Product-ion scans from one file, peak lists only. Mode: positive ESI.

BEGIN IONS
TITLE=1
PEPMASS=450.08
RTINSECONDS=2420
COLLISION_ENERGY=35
198.98 9
300.30 6
322.04 5
323.05 7
377.17 4
381.21 8
382.42 3
385.44 3
391.98 4
404.91 3
405.91 5
406.74 3
431.19 4
432.07 9
434.73 4
438.02 7
440.74 100
441.46 12
449.70 9
END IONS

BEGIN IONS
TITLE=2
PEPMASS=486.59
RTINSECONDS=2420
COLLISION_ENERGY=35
288.12 21
365.58 12
373.75 14
400.05 13
413.11 17
413.83 12
415.90 19
419.52 14
420.92 17
421.87 11
423.25 25
425.89 14
428.30 19
428.99 19
431.05 14
432.60 13
441.86 37
442.98 46
444.30 15
446.29 14
449.22 13
459.83 13
460.90 17
466.81 15
468.09 67
469.17 48
470.30 46
471.32 19
473.66 24
474.29 100
475.90 17
476.93 82
477.91 22
480.28 16
481.51 13
486.88 26
END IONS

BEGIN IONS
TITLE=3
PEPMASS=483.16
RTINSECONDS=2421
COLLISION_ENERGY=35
237.18 8
239.98 4
294.84 13
352.61 4
402.31 4
408.69 6
409.54 4
410.56 3
411.68 4
418.60 3
422.07 5
423.39 4
425.02 4
438.29 4
439.04 3
456.83 4
464.55 11
465.21 13
466.44 23
467.81 4
470.28 13
470.96 100
471.91 6
473.57 9
474.48 5
476.44 21
END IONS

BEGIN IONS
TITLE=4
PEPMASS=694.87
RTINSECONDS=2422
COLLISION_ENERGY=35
353.15 3
473.44 9
537.23 3
555.19 6
566.61 5
588.52 10
621.82 3
677.36 10
686.09 100
END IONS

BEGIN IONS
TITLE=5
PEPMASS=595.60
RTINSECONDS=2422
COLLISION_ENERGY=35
485.76 23
488.59 15
491.91 15
505.87 18
508.90 42
512.33 22
520.76 20
521.91 22
522.80 34
523.61 66
525.27 26
526.00 18
527.16 25
528.89 21
530.00 43
530.88 14
531.77 24
533.42 17
535.19 32
538.36 21
540.88 35
550.75 16
551.48 86
552.58 28
553.92 23
555.81 15
569.54 19
577.11 80
578.06 23
579.44 14
580.77 40
583.28 100
584.11 18
585.82 48
586.63 89
595.90 52
END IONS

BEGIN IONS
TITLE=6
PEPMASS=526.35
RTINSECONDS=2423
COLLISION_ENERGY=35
451.96 43
452.94 40
453.97 44
454.95 26
456.41 26
457.18 30
458.21 21
460.85 27
462.46 22
464.80 37
465.78 21
467.06 22
467.95 30
469.28 36
469.97 30
481.95 65
482.77 59
483.59 40
485.47 29
498.74 32
499.83 43
500.72 28
501.69 28
505.80 20
507.92 62
508.99 26
509.78 24
510.71 26
511.37 27
513.97 68
514.76 36
515.67 75
516.77 100
517.64 58
518.96 33
526.70 58
END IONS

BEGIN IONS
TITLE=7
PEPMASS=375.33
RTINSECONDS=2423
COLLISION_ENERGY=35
247.09 26
247.92 39
296.93 26
301.31 20
302.14 21
303.15 24
304.05 28
304.86 22
306.92 19
315.99 22
318.02 45
319.04 26
324.07 20
329.87 29
330.95 66
331.99 76
332.91 19
333.73 26
334.92 30
335.99 27
337.76 23
346.90 27
347.77 27
348.86 77
349.77 42
350.92 26
356.99 100
357.90 40
360.38 30
361.49 29
364.92 43
365.91 48
367.00 97
369.25 39
372.24 33
375.64 24
END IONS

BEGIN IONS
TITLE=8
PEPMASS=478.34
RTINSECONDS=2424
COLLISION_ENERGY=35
288.28 100
406.92 3
413.84 3
421.64 4
434.07 5
434.90 5
451.77 4
459.55 4
460.19 7
461.26 4
462.28 3
463.34 5
464.21 4
465.71 10
468.89 10
469.55 13
471.74 6
END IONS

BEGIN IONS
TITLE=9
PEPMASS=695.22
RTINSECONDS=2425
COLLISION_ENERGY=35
473.46 7
555.36 4
566.41 3
588.55 9
677.69 6
686.12 100
END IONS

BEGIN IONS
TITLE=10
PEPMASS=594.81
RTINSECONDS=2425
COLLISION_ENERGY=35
454.70 16
466.44 22
480.16 17
482.01 16
520.33 20
521.22 25
522.11 29
523.30 14
526.54 18
528.05 31
529.83 18
530.81 16
534.40 24
536.06 41
537.19 43
538.16 16
539.27 42
550.03 34
551.05 51
552.34 27
554.18 23
558.38 24
559.59 23
566.90 17
568.82 19
571.54 20
576.27 35
577.30 43
578.17 39
581.73 32
582.69 58
585.52 100
586.53 26
587.55 18
588.27 24
595.01 48
END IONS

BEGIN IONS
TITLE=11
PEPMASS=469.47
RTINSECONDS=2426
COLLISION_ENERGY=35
240.00 16
240.93 4
325.10 4
352.48 7
353.21 17
354.29 7
393.96 12
394.86 3
395.80 4
407.03 8
407.95 4
408.75 4
409.77 3
411.26 6
424.06 5
425.23 9
427.37 3
428.32 4
451.09 22
452.57 5
453.96 5
455.93 4
457.01 100
458.94 8
460.05 17
460.91 5
END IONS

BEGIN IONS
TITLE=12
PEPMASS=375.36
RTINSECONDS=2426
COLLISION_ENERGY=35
118.83 15
248.04 22
264.54 24
297.24 16
300.75 19
302.94 17
304.24 40
305.64 23
308.83 21
311.78 14
316.90 24
318.01 23
319.01 31
319.91 22
321.90 16
329.74 16
330.95 100
331.84 64
332.82 28
336.07 22
341.19 15
346.41 18
347.23 21
348.05 37
348.89 49
349.89 35
356.96 73
358.11 25
360.38 40
362.99 26
364.44 36
365.54 75
366.50 40
367.62 18
368.85 25
370.65 25
END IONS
